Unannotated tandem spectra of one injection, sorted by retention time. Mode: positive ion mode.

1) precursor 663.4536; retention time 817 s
| m/z | rel. int. |
|---|---|
| 91.0841 | 11 |
| 147.1187 | 15 |
| 157.1006 | 14 |
| 173.9851 | 10 |
| 195.0961 | 11 |
| 211.0572 | 13 |
| 327.0782 | 39 |
| 369.7823 | 12 |
| 383.1380 | 32 |
| 439.2083 | 61 |
| 454.7397 | 11 |
| 492.9444 | 11 |
| 495.2701 | 49 |
| 496.2734 | 43 |
| 507.6709 | 11 |
| 551.2661 | 20 |
| 551.3328 | 25 |
| 552.3262 | 17 |
| 553.3349 | 13 |
| 607.3965 | 48 |
| 660.6483 | 11 |
| 663.4478 | 100 |

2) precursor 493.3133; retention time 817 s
| m/z | rel. int. |
|---|---|
| 80.9485 | 10 |
| 97.1020 | 9 |
| 118.9677 | 7 |
| 123.0466 | 7 |
| 141.0597 | 9 |
| 152.9660 | 10 |
| 161.0940 | 8 |
| 320.8695 | 8 |
| 323.1964 | 8 |
| 356.2207 | 7 |
| 388.0391 | 7 |
| 396.9622 | 8 |
| 467.9757 | 9 |
| 468.0033 | 8 |
| 471.7725 | 8 |
| 472.2562 | 8 |
| 485.8318 | 9 |
| 489.8207 | 8 |
| 490.8056 | 12 |
| 491.1405 | 7 |
| 491.2846 | 12 |
| 493.3141 | 100 |

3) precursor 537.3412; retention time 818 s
| m/z | rel. int. |
|---|---|
| 85.1022 | 42 |
| 115.9643 | 39 |
| 190.9135 | 62 |
| 191.0096 | 41 |
| 199.0878 | 33 |
| 249.7886 | 36 |
| 273.8044 | 39 |
| 274.8017 | 71 |
| 281.1458 | 38 |
| 281.2906 | 51 |
| 283.2868 | 53 |
| 300.3141 | 39 |
| 307.9398 | 42 |
| 318.7908 | 100 |
| 354.8049 | 43 |
| 361.2369 | 33 |
| 369.9320 | 34 |
| 385.0478 | 32 |
| 445.7285 | 34 |
| 490.8100 | 43 |
| 500.2974 | 33 |
| 535.3217 | 32 |

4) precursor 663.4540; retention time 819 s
| m/z | rel. int. |
|---|---|
| 109.1031 | 13 |
| 115.9625 | 13 |
| 175.1135 | 20 |
| 180.0886 | 16 |
| 205.1038 | 12 |
| 276.8904 | 14 |
| 282.7939 | 14 |
| 327.0804 | 44 |
| 334.8389 | 17 |
| 357.1647 | 16 |
| 383.1396 | 100 |
| 435.3118 | 13 |
| 439.2076 | 45 |
| 440.2176 | 14 |
| 495.2645 | 93 |
| 496.2703 | 36 |
| 525.4288 | 19 |
| 551.3375 | 48 |
| 607.3989 | 40 |
| 659.0161 | 13 |
| 661.6669 | 14 |
| 663.4484 | 92 |

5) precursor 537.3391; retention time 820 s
| m/z | rel. int. |
|---|---|
| 105.0667 | 5 |
| 161.0189 | 8 |
| 193.0809 | 5 |
| 196.8710 | 6 |
| 209.1060 | 5 |
| 249.0436 | 6 |
| 274.8080 | 6 |
| 280.1298 | 6 |
| 281.3001 | 8 |
| 282.2753 | 12 |
| 283.2601 | 5 |
| 290.8740 | 5 |
| 299.3003 | 7 |
| 301.0652 | 7 |
| 330.8024 | 5 |
| 331.1671 | 5 |
| 352.8096 | 5 |
| 363.7977 | 9 |
| 487.8102 | 8 |
| 489.8058 | 26 |
| 527.9962 | 7 |
| 537.3372 | 100 |

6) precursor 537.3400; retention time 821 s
| m/z | rel. int. |
|---|---|
| 80.9500 | 16 |
| 131.1106 | 10 |
| 138.0619 | 8 |
| 170.0905 | 8 |
| 198.8550 | 8 |
| 207.9747 | 8 |
| 281.2957 | 8 |
| 282.2838 | 33 |
| 304.8189 | 8 |
| 318.7955 | 12 |
| 326.8185 | 11 |
| 366.1981 | 9 |
| 369.0563 | 8 |
| 372.9060 | 9 |
| 392.0676 | 8 |
| 425.2089 | 8 |
| 471.8018 | 9 |
| 489.7988 | 9 |
| 496.0069 | 11 |
| 508.7110 | 9 |
| 535.3456 | 14 |
| 537.3398 | 100 |

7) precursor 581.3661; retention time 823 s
| m/z | rel. int. |
|---|---|
| 123.0457 | 11 |
| 148.0681 | 7 |
| 155.0672 | 7 |
| 156.0659 | 9 |
| 174.0232 | 6 |
| 179.0149 | 7 |
| 188.9079 | 6 |
| 201.9245 | 6 |
| 218.0395 | 7 |
| 244.9779 | 6 |
| 259.2424 | 7 |
| 284.2985 | 7 |
| 285.8110 | 6 |
| 291.1508 | 7 |
| 296.2701 | 9 |
| 330.8417 | 6 |
| 344.8047 | 9 |
| 423.0743 | 8 |
| 438.2285 | 7 |
| 535.2586 | 10 |
| 579.6190 | 7 |
| 581.3615 | 100 |

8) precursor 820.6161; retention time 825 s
| m/z | rel. int. |
|---|---|
| 86.0979 | 11 |
| 104.1019 | 3 |
| 124.9977 | 10 |
| 146.9820 | 3 |
| 175.1269 | 3 |
| 184.0743 | 100 |
| 185.0777 | 5 |
| 199.1504 | 3 |
| 261.8426 | 3 |
| 271.0848 | 3 |
| 307.2276 | 3 |
| 405.2722 | 3 |
| 615.5375 | 4 |
| 633.5065 | 6 |
| 637.5175 | 3 |
| 757.5032 | 4 |
| 758.5255 | 6 |
| 816.5906 | 9 |
| 817.4489 | 3 |
| 817.5886 | 16 |
| 818.6640 | 3 |
| 820.6190 | 13 |

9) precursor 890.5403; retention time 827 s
| m/z | rel. int. |
|---|---|
| 146.9834 | 66 |
| 184.0681 | 31 |
| 215.9962 | 18 |
| 268.9980 | 30 |
| 299.0587 | 27 |
| 305.9830 | 85 |
| 383.2401 | 23 |
| 429.0887 | 21 |
| 432.9232 | 19 |
| 486.7310 | 17 |
| 627.5087 | 19 |
| 649.5068 | 43 |
| 650.5203 | 41 |
| 773.5229 | 20 |
| 774.5147 | 19 |
| 775.5167 | 28 |
| 783.3953 | 19 |
| 832.5784 | 48 |
| 840.5363 | 19 |
| 846.4897 | 22 |
| 887.6447 | 24 |
| 890.5411 | 100 |

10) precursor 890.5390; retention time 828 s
| m/z | rel. int. |
|---|---|
| 86.0963 | 24 |
| 146.9826 | 82 |
| 184.0749 | 51 |
| 227.0405 | 26 |
| 233.0300 | 22 |
| 299.0535 | 25 |
| 299.9330 | 22 |
| 305.9797 | 69 |
| 339.3451 | 26 |
| 556.1588 | 21 |
| 627.5387 | 36 |
| 637.5432 | 22 |
| 649.5170 | 85 |
| 650.5312 | 44 |
| 668.5970 | 22 |
| 773.5113 | 80 |
| 775.5120 | 21 |
| 832.5732 | 29 |
| 833.5786 | 31 |
| 841.5464 | 30 |
| 888.5215 | 24 |
| 890.5437 | 100 |

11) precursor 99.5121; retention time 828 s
| m/z | rel. int. |
|---|---|
| 78.9988 | 66 |
| 82.0627 | 7 |
| 88.0045 | 35 |
| 89.0026 | 34 |
| 97.0090 | 100 |
| 97.9993 | 15 |

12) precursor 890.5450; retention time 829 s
| m/z | rel. int. |
|---|---|
| 86.0971 | 15 |
| 108.0828 | 22 |
| 146.9819 | 91 |
| 152.1214 | 16 |
| 159.9931 | 17 |
| 182.0858 | 15 |
| 196.8620 | 24 |
| 270.3386 | 17 |
| 305.9818 | 59 |
| 356.0814 | 21 |
| 491.3983 | 21 |
| 573.4849 | 24 |
| 627.5332 | 27 |
| 649.5192 | 79 |
| 650.5231 | 31 |
| 671.2241 | 17 |
| 773.4976 | 29 |
| 832.5743 | 45 |
| 833.6028 | 27 |
| 852.4383 | 20 |
| 866.0974 | 19 |
| 890.5397 | 100 |

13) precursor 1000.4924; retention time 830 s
| m/z | rel. int. |
|---|---|
| 87.0546 | 8 |
| 146.9808 | 24 |
| 159.1121 | 9 |
| 173.9915 | 6 |
| 184.0623 | 6 |
| 224.8346 | 7 |
| 283.0461 | 6 |
| 299.0592 | 8 |
| 355.0705 | 15 |
| 371.1040 | 6 |
| 420.3121 | 6 |
| 649.5198 | 38 |
| 650.5195 | 32 |
| 661.0353 | 6 |
| 668.5945 | 6 |
| 773.5051 | 19 |
| 774.5303 | 9 |
| 832.5762 | 100 |
| 833.5799 | 48 |
| 834.5822 | 20 |
| 835.5856 | 9 |
| 998.4995 | 7 |

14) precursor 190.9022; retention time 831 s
| m/z | rel. int. |
|---|---|
| 85.9384 | 79 |
| 87.9764 | 72 |
| 96.0562 | 57 |
| 104.0106 | 57 |
| 107.0597 | 59 |
| 135.0505 | 64 |
| 135.9227 | 26 |
| 138.9031 | 38 |
| 144.9838 | 33 |
| 149.0986 | 86 |
| 149.9306 | 88 |
| 156.9989 | 24 |
| 163.0528 | 41 |
| 163.0984 | 41 |
| 164.9267 | 52 |
| 169.9565 | 55 |
| 173.0758 | 41 |
| 175.0966 | 100 |
| 181.0269 | 86 |
| 181.0649 | 43 |

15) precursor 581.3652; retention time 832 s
| m/z | rel. int. |
|---|---|
| 137.0604 | 9 |
| 139.0724 | 8 |
| 155.0080 | 8 |
| 163.0767 | 10 |
| 163.1493 | 9 |
| 170.0313 | 10 |
| 190.8961 | 13 |
| 246.0766 | 8 |
| 250.1306 | 7 |
| 273.1023 | 7 |
| 276.2305 | 10 |
| 285.8121 | 8 |
| 293.0320 | 8 |
| 305.2055 | 9 |
| 311.3138 | 7 |
| 334.2067 | 7 |
| 343.3362 | 13 |
| 345.0336 | 7 |
| 415.0320 | 11 |
| 525.2911 | 8 |
| 579.6719 | 9 |
| 581.3708 | 100 |

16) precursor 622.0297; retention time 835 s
| m/z | rel. int. |
|---|---|
| 125.9898 | 6 |
| 160.9796 | 6 |
| 190.9055 | 8 |
| 195.0643 | 5 |
| 212.9113 | 6 |
| 245.9364 | 8 |
| 262.2531 | 21 |
| 336.9532 | 5 |
| 351.9540 | 6 |
| 353.9525 | 5 |
| 354.9418 | 5 |
| 373.9697 | 6 |
| 387.3066 | 5 |
| 392.0279 | 5 |
| 393.9674 | 6 |
| 413.9761 | 7 |
| 459.9845 | 5 |
| 495.0061 | 5 |
| 540.0003 | 15 |
| 619.5753 | 6 |
| 620.4357 | 8 |
| 622.0341 | 100 |

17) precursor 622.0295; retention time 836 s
| m/z | rel. int. |
|---|---|
| 144.1849 | 6 |
| 156.0721 | 8 |
| 187.9470 | 6 |
| 207.9834 | 5 |
| 225.9291 | 5 |
| 226.9144 | 6 |
| 229.9204 | 5 |
| 247.9296 | 7 |
| 248.1133 | 5 |
| 250.9149 | 7 |
| 252.9321 | 6 |
| 254.9263 | 5 |
| 262.2449 | 5 |
| 284.8155 | 6 |
| 392.0473 | 5 |
| 406.2104 | 6 |
| 415.9384 | 6 |
| 455.9989 | 12 |
| 558.0091 | 7 |
| 598.4282 | 5 |
| 602.5652 | 9 |
| 622.0300 | 100 |

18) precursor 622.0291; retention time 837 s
| m/z | rel. int. |
|---|---|
| 80.9469 | 4 |
| 123.0389 | 7 |
| 167.9411 | 6 |
| 204.9796 | 5 |
| 212.9151 | 7 |
| 227.9307 | 6 |
| 265.8866 | 5 |
| 269.9356 | 7 |
| 282.9524 | 5 |
| 287.9557 | 4 |
| 305.9515 | 6 |
| 315.9303 | 6 |
| 331.9496 | 8 |
| 333.9572 | 5 |
| 370.1367 | 5 |
| 393.9688 | 8 |
| 396.9486 | 5 |
| 475.9929 | 6 |
| 540.0056 | 22 |
| 558.0274 | 5 |
| 619.5226 | 5 |
| 622.0262 | 100 |

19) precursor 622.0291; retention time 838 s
| m/z | rel. int. |
|---|---|
| 123.0546 | 6 |
| 228.9158 | 8 |
| 238.9790 | 8 |
| 245.9469 | 7 |
| 267.9385 | 10 |
| 269.9413 | 12 |
| 284.8084 | 11 |
| 287.9470 | 9 |
| 290.9254 | 9 |
| 310.3084 | 8 |
| 329.9577 | 7 |
| 391.1800 | 7 |
| 393.9744 | 13 |
| 413.9785 | 8 |
| 477.9957 | 9 |
| 540.0216 | 7 |
| 618.5302 | 9 |
| 618.5691 | 9 |
| 619.3929 | 10 |
| 619.5919 | 10 |
| 620.4301 | 9 |
| 622.0372 | 100 |

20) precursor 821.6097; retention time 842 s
| m/z | rel. int. |
|---|---|
| 122.9339 | 3 |
| 133.9749 | 3 |
| 146.9815 | 11 |
| 147.1197 | 3 |
| 166.0627 | 5 |
| 184.0733 | 100 |
| 185.0761 | 8 |
| 201.0395 | 3 |
| 237.0681 | 3 |
| 259.0807 | 3 |
| 280.9872 | 3 |
| 378.3740 | 4 |
| 475.2924 | 3 |
| 491.2669 | 3 |
| 509.2076 | 4 |
| 544.4265 | 3 |
| 616.5356 | 3 |
| 623.4982 | 3 |
| 638.5742 | 4 |
| 649.5322 | 3 |
| 818.5934 | 10 |
| 819.5688 | 6 |

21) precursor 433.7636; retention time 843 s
| m/z | rel. int. |
|---|---|
| 86.0977 | 33 |
| 133.0002 | 16 |
| 134.0722 | 22 |
| 137.0578 | 17 |
| 145.9983 | 19 |
| 155.0371 | 17 |
| 167.0129 | 19 |
| 170.9893 | 18 |
| 174.9847 | 18 |
| 177.0080 | 16 |
| 177.0267 | 18 |
| 184.0737 | 100 |
| 199.0023 | 18 |
| 213.1597 | 21 |
| 265.0606 | 17 |
| 270.9914 | 16 |
| 339.1887 | 20 |
| 361.1613 | 17 |
| 363.1530 | 35 |
| 386.9319 | 27 |
| 431.2017 | 18 |
| 431.2376 | 29 |

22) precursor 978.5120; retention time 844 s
| m/z | rel. int. |
|---|---|
| 123.0382 | 7 |
| 146.9828 | 29 |
| 184.0730 | 100 |
| 185.0838 | 6 |
| 306.9760 | 7 |
| 398.2888 | 7 |
| 478.3326 | 6 |
| 507.3554 | 10 |
| 623.4974 | 12 |
| 649.5149 | 18 |
| 752.5194 | 9 |
| 757.5089 | 9 |
| 807.5769 | 8 |
| 810.6000 | 51 |
| 811.6108 | 10 |
| 832.5878 | 26 |
| 833.5635 | 9 |
| 850.5634 | 7 |
| 858.6356 | 8 |
| 932.5064 | 7 |
| 933.5067 | 8 |
| 934.5148 | 10 |

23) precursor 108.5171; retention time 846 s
| m/z | rel. int. |
|---|---|
| 88.0031 | 44 |
| 97.0076 | 100 |

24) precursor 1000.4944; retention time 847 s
| m/z | rel. int. |
|---|---|
| 86.0951 | 17 |
| 146.9824 | 34 |
| 265.1542 | 5 |
| 278.1081 | 6 |
| 306.0032 | 7 |
| 355.0709 | 6 |
| 371.1128 | 7 |
| 372.1067 | 6 |
| 627.5344 | 21 |
| 628.5431 | 8 |
| 649.5114 | 45 |
| 650.5131 | 19 |
| 651.5324 | 7 |
| 687.5966 | 5 |
| 688.5259 | 6 |
| 773.5046 | 19 |
| 774.5049 | 9 |
| 832.5862 | 100 |
| 833.5934 | 33 |
| 834.5889 | 13 |
| 834.6722 | 9 |
| 840.0590 | 8 |

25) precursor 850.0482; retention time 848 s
| m/z | rel. int. |
|---|---|
| 136.1279 | 16 |
| 147.1202 | 19 |
| 175.0363 | 16 |
| 184.0707 | 45 |
| 227.9305 | 14 |
| 297.9333 | 16 |
| 299.9225 | 22 |
| 300.0629 | 14 |
| 311.1812 | 16 |
| 319.9366 | 28 |
| 372.1025 | 14 |
| 375.0904 | 17 |
| 496.3331 | 16 |
| 512.3672 | 16 |
| 561.2726 | 18 |
| 605.5572 | 15 |
| 612.4991 | 21 |
| 655.9556 | 25 |
| 807.9942 | 100 |
| 808.9976 | 54 |
| 810.0071 | 19 |
| 847.6321 | 14 |

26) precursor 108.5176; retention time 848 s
| m/z | rel. int. |
|---|---|
| 78.9999 | 100 |
| 81.0573 | 62 |

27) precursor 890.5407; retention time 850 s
| m/z | rel. int. |
|---|---|
| 88.1043 | 8 |
| 123.1200 | 8 |
| 146.9813 | 48 |
| 155.0707 | 9 |
| 203.1781 | 9 |
| 305.9865 | 39 |
| 306.9904 | 11 |
| 342.2834 | 9 |
| 429.1104 | 8 |
| 489.2309 | 8 |
| 545.3101 | 9 |
| 627.5366 | 26 |
| 649.5134 | 46 |
| 650.5205 | 31 |
| 773.5115 | 44 |
| 774.5275 | 25 |
| 809.2890 | 9 |
| 832.5889 | 58 |
| 833.5859 | 24 |
| 835.7031 | 12 |
| 888.6063 | 8 |
| 890.5375 | 100 |

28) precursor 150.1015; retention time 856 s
| m/z | rel. int. |
|---|---|
| 80.9455 | 23 |
| 82.9413 | 10 |
| 97.0674 | 11 |
| 111.0653 | 13 |
| 116.9731 | 35 |
| 133.9044 | 27 |
| 133.9293 | 10 |
| 148.0904 | 12 |
| 150.1044 | 100 |

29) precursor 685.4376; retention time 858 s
| m/z | rel. int. |
|---|---|
| 95.0874 | 19 |
| 151.0716 | 13 |
| 158.9534 | 14 |
| 164.9066 | 13 |
| 195.0339 | 12 |
| 196.8641 | 14 |
| 235.1511 | 12 |
| 276.0087 | 14 |
| 285.1166 | 11 |
| 310.9912 | 15 |
| 331.9590 | 13 |
| 344.9542 | 16 |
| 351.8072 | 16 |
| 358.8189 | 15 |
| 366.8203 | 12 |
| 399.3134 | 19 |
| 483.2897 | 16 |
| 615.2895 | 17 |
| 682.4344 | 19 |
| 683.3530 | 38 |
| 683.6312 | 21 |
| 685.4297 | 100 |

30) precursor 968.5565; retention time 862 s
| m/z | rel. int. |
|---|---|
| 86.0955 | 12 |
| 146.9808 | 34 |
| 204.9587 | 12 |
| 249.0046 | 12 |
| 265.9950 | 11 |
| 297.9418 | 13 |
| 307.1880 | 13 |
| 309.1915 | 12 |
| 341.3089 | 12 |
| 353.9021 | 11 |
| 404.2522 | 12 |
| 623.5067 | 12 |
| 627.5270 | 17 |
| 649.5215 | 59 |
| 650.5214 | 20 |
| 685.4426 | 12 |
| 773.5125 | 40 |
| 774.5024 | 19 |
| 832.5870 | 100 |
| 833.5818 | 54 |
| 965.4856 | 14 |
| 968.5446 | 13 |

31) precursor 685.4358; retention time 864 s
| m/z | rel. int. |
|---|---|
| 684.3141 | 1 |
| 684.6028 | 1 |
| 685.2248 | 1 |
| 685.4367 | 100 |
| 685.5258 | 1 |

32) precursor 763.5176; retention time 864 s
| m/z | rel. int. |
|---|---|
| 101.0707 | 90 |
| 102.0740 | 6 |
| 124.9997 | 7 |
| 184.0730 | 100 |
| 185.0775 | 8 |
| 760.5864 | 27 |
| 761.5901 | 16 |

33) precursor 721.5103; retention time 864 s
| m/z | rel. int. |
|---|---|
| 184.0724 | 10 |
| 251.0450 | 2 |
| 383.1422 | 8 |
| 439.2047 | 7 |
| 440.1993 | 3 |
| 495.2716 | 12 |
| 551.3279 | 6 |
| 607.3985 | 3 |
| 663.4521 | 8 |
| 664.4599 | 5 |
| 685.4359 | 100 |
| 686.4382 | 14 |
| 718.5556 | 4 |
| 719.5787 | 3 |
| 721.5197 | 2 |

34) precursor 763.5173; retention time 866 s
| m/z | rel. int. |
|---|---|
| 86.0963 | 3 |
| 101.0707 | 100 |
| 102.0726 | 3 |
| 124.9994 | 5 |
| 184.0731 | 89 |
| 185.0761 | 5 |
| 760.5873 | 26 |
| 761.5895 | 12 |

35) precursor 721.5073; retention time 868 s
| m/z | rel. int. |
|---|---|
| 96.9210 | 3 |
| 181.0822 | 3 |
| 184.0732 | 27 |
| 324.8731 | 2 |
| 325.2119 | 3 |
| 327.0857 | 3 |
| 383.1281 | 3 |
| 404.9782 | 3 |
| 495.2775 | 6 |
| 551.3328 | 4 |
| 552.3360 | 3 |
| 607.3953 | 3 |
| 611.8870 | 2 |
| 640.3508 | 3 |
| 663.4545 | 7 |
| 664.4479 | 6 |
| 685.3103 | 3 |
| 685.4347 | 100 |
| 686.4365 | 14 |
| 718.5748 | 3 |
| 719.5677 | 5 |
| 721.5127 | 8 |

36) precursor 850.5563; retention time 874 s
| m/z | rel. int. |
|---|---|
| 86.0963 | 9 |
| 146.9824 | 49 |
| 158.9642 | 3 |
| 164.9915 | 5 |
| 184.0723 | 3 |
| 239.2440 | 3 |
| 577.5220 | 17 |
| 578.5078 | 5 |
| 597.4920 | 3 |
| 598.5104 | 3 |
| 599.5020 | 28 |
| 600.5112 | 8 |
| 723.4940 | 14 |
| 724.4895 | 4 |
| 780.5543 | 10 |
| 782.4471 | 4 |
| 782.5693 | 100 |
| 783.5756 | 33 |
| 784.5771 | 10 |
| 808.0070 | 8 |
| 848.5573 | 9 |
| 850.5482 | 26 |

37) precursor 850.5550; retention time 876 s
| m/z | rel. int. |
|---|---|
| 86.0959 | 8 |
| 135.1174 | 3 |
| 146.9813 | 44 |
| 184.0736 | 8 |
| 226.9483 | 5 |
| 467.2433 | 2 |
| 577.5168 | 12 |
| 578.5259 | 4 |
| 599.4980 | 18 |
| 600.5015 | 7 |
| 723.4931 | 19 |
| 724.4984 | 8 |
| 780.5441 | 7 |
| 781.5601 | 4 |
| 782.4884 | 4 |
| 782.5667 | 100 |
| 783.5740 | 38 |
| 784.5841 | 10 |
| 808.0032 | 11 |
| 832.5807 | 3 |
| 848.5625 | 7 |
| 850.5564 | 34 |

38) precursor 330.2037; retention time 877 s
| m/z | rel. int. |
|---|---|
| 98.1099 | 2 |
| 123.0818 | 2 |
| 124.0863 | 43 |
| 125.0735 | 3 |
| 134.0378 | 2 |
| 165.1140 | 46 |
| 166.0980 | 5 |
| 166.1153 | 8 |
| 189.1211 | 3 |
| 200.8588 | 3 |
| 207.1237 | 100 |
| 208.1217 | 6 |
| 213.0883 | 2 |
| 218.8706 | 2 |
| 221.8827 | 2 |
| 230.1382 | 5 |
| 231.1422 | 3 |
| 248.1473 | 2 |
| 258.8654 | 2 |
| 271.1813 | 3 |
| 330.2005 | 10 |

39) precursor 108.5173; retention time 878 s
| m/z | rel. int. |
|---|---|
| 78.0144 | 17 |
| 88.0053 | 47 |
| 91.0126 | 23 |
| 97.0112 | 78 |
| 97.9499 | 17 |
| 98.0112 | 59 |
| 106.0157 | 100 |
| 107.0128 | 34 |

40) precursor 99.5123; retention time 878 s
| m/z | rel. int. |
|---|---|
| 78.9996 | 9 |
| 79.9958 | 7 |
| 83.9951 | 4 |
| 84.9433 | 4 |
| 88.0042 | 78 |
| 89.0014 | 11 |
| 93.0005 | 2 |
| 97.0091 | 100 |
| 97.0982 | 2 |
| 98.0038 | 5 |

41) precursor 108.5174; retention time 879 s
| m/z | rel. int. |
|---|---|
| 78.9968 | 24 |
| 88.0028 | 100 |
| 89.0103 | 17 |
| 90.0016 | 13 |
| 91.9389 | 12 |
| 97.0073 | 22 |
| 98.0138 | 73 |
| 103.9509 | 18 |
| 106.0155 | 12 |

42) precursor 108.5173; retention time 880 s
| m/z | rel. int. |
|---|---|
| 77.9395 | 2 |
| 79.0001 | 9 |
| 79.9955 | 6 |
| 80.9423 | 6 |
| 88.0033 | 7 |
| 89.0087 | 4 |
| 91.9386 | 3 |
| 93.9517 | 5 |
| 94.0180 | 6 |
| 95.9488 | 3 |
| 97.0093 | 47 |
| 97.9542 | 4 |
| 98.0137 | 100 |
| 98.1156 | 5 |
| 106.0157 | 29 |

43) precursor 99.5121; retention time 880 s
| m/z | rel. int. |
|---|---|
| 78.9986 | 21 |
| 79.9970 | 4 |
| 83.9957 | 4 |
| 88.0041 | 72 |
| 89.0019 | 9 |
| 93.0016 | 4 |
| 97.0091 | 100 |
| 98.0057 | 23 |

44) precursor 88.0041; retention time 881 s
| m/z | rel. int. |
|---|---|
| 78.9969 | 100 |
| 79.9962 | 57 |
| 84.0038 | 81 |
| 85.0057 | 64 |

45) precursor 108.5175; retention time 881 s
| m/z | rel. int. |
|---|---|
| 77.9959 | 7 |
| 79.0007 | 13 |
| 79.9986 | 6 |
| 82.9943 | 7 |
| 85.0234 | 5 |
| 88.0042 | 12 |
| 89.0087 | 17 |
| 97.0078 | 32 |
| 97.0296 | 14 |
| 98.0128 | 100 |
| 98.0584 | 4 |
| 100.0685 | 2 |
| 105.0388 | 9 |
| 106.0104 | 5 |

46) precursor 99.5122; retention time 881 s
| m/z | rel. int. |
|---|---|
| 78.9978 | 14 |
| 79.9969 | 8 |
| 83.9965 | 7 |
| 88.0040 | 89 |
| 89.0023 | 12 |
| 92.9998 | 2 |
| 97.0097 | 100 |
| 98.0065 | 21 |

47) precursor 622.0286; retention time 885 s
| m/z | rel. int. |
|---|---|
| 162.9199 | 3 |
| 204.9733 | 4 |
| 225.9322 | 5 |
| 226.9799 | 3 |
| 228.9126 | 9 |
| 230.9255 | 4 |
| 245.9343 | 8 |
| 246.9278 | 3 |
| 248.9779 | 4 |
| 267.9415 | 8 |
| 287.9453 | 5 |
| 288.9400 | 3 |
| 289.9471 | 10 |
| 331.9519 | 7 |
| 332.9383 | 5 |
| 393.9729 | 6 |
| 477.9778 | 4 |
| 478.0179 | 4 |
| 540.0109 | 12 |
| 547.3990 | 3 |
| 558.0070 | 4 |
| 622.0306 | 100 |

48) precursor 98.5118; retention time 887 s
| m/z | rel. int. |
|---|---|
| 86.0070 | 10 |
| 87.0036 | 92 |
| 87.0276 | 13 |
| 88.0056 | 23 |
| 88.0219 | 10 |
| 89.9418 | 9 |
| 90.9505 | 16 |
| 92.8725 | 9 |
| 94.0287 | 22 |
| 95.0126 | 12 |
| 96.0098 | 100 |
| 96.0330 | 10 |
| 96.8805 | 10 |
| 97.0074 | 24 |

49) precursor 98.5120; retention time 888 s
| m/z | rel. int. |
|---|---|
| 76.0193 | 6 |
| 77.9975 | 20 |
| 86.0040 | 6 |
| 87.0052 | 100 |
| 96.0096 | 33 |
| 96.0342 | 12 |
| 96.0519 | 7 |
| 97.0089 | 16 |

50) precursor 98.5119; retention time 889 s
| m/z | rel. int. |
|---|---|
| 74.9805 | 3 |
| 77.9985 | 16 |
| 82.9957 | 4 |
| 86.0064 | 5 |
| 86.8648 | 3 |
| 87.0039 | 100 |
| 87.0253 | 3 |
| 88.0049 | 15 |
| 88.0238 | 11 |
| 89.0030 | 5 |
| 90.9465 | 7 |
| 95.0113 | 5 |
| 95.0297 | 3 |
| 96.0093 | 51 |
| 96.0332 | 6 |
| 97.0101 | 19 |

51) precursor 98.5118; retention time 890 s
| m/z | rel. int. |
|---|---|
| 77.9985 | 21 |
| 82.9977 | 7 |
| 87.0042 | 100 |
| 88.0035 | 16 |
| 94.9931 | 6 |
| 95.0159 | 5 |
| 96.0084 | 65 |
| 96.0348 | 11 |
| 97.0103 | 18 |

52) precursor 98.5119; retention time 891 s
| m/z | rel. int. |
|---|---|
| 77.9982 | 14 |
| 79.0169 | 4 |
| 82.9961 | 9 |
| 83.9975 | 4 |
| 85.0243 | 9 |
| 86.0068 | 9 |
| 87.0045 | 100 |
| 88.0054 | 8 |
| 92.9506 | 4 |
| 95.0112 | 6 |
| 96.0095 | 100 |
| 96.0322 | 8 |
| 97.0080 | 22 |

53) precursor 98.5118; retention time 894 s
| m/z | rel. int. |
|---|---|
| 77.9988 | 9 |
| 87.0042 | 100 |
| 88.0039 | 8 |
| 96.0087 | 76 |

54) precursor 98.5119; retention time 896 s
| m/z | rel. int. |
|---|---|
| 77.9983 | 20 |
| 87.0040 | 100 |
| 95.0097 | 3 |
| 96.0090 | 81 |
| 97.0115 | 2 |

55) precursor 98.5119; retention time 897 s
| m/z | rel. int. |
|---|---|
| 77.0024 | 2 |
| 77.9986 | 11 |
| 82.9962 | 5 |
| 86.0073 | 2 |
| 87.0038 | 100 |
| 88.0048 | 4 |
| 90.9473 | 3 |
| 96.0089 | 65 |
| 96.0350 | 3 |
| 97.0083 | 2 |

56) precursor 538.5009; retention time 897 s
| m/z | rel. int. |
|---|---|
| 166.0292 | 15 |
| 326.8215 | 17 |
| 336.8076 | 22 |
| 369.8310 | 19 |
| 371.1010 | 20 |
| 377.8966 | 19 |
| 397.8866 | 18 |
| 412.7547 | 17 |
| 418.9318 | 20 |
| 433.6641 | 17 |
| 467.8319 | 19 |
| 470.2861 | 24 |
| 473.3126 | 20 |
| 491.6953 | 16 |
| 498.4914 | 100 |
| 507.4930 | 63 |
| 510.0048 | 34 |
| 517.9926 | 17 |
| 519.0022 | 33 |
| 526.9994 | 16 |
| 527.4112 | 19 |
| 527.9977 | 33 |

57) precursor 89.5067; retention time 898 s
| m/z | rel. int. |
|---|---|
| 77.8940 | 2 |
| 77.9986 | 25 |
| 79.0185 | 2 |
| 81.9382 | 13 |
| 82.9971 | 2 |
| 83.9995 | 2 |
| 87.0040 | 100 |

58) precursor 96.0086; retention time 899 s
| m/z | rel. int. |
|---|---|
| 77.9989 | 12 |
| 79.0188 | 2 |
| 79.9424 | 4 |
| 81.9375 | 9 |
| 82.9944 | 2 |
| 86.0067 | 11 |
| 87.0039 | 100 |
| 90.9485 | 4 |
| 96.0083 | 33 |

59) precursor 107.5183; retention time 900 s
| m/z | rel. int. |
|---|---|
| 77.9988 | 26 |
| 79.9414 | 4 |
| 81.9376 | 6 |
| 86.0073 | 9 |
| 87.0042 | 100 |
| 88.0068 | 2 |
| 88.9318 | 9 |
| 90.9035 | 2 |
| 90.9479 | 6 |
| 90.9874 | 2 |
| 95.0099 | 6 |
| 95.9357 | 2 |
| 96.0099 | 32 |
| 96.9031 | 2 |
| 97.9320 | 4 |
| 99.0141 | 7 |
| 99.9485 | 8 |
| 105.0149 | 4 |
| 105.0400 | 4 |
| 105.9350 | 8 |

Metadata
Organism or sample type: Homo sapiens
Mass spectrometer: maXis 4G
Preparation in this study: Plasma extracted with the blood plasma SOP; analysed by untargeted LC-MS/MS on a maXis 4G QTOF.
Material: blood plasma
Clinical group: liver cirrhosis
Project: Nobel twin study blood plasma
MassIVE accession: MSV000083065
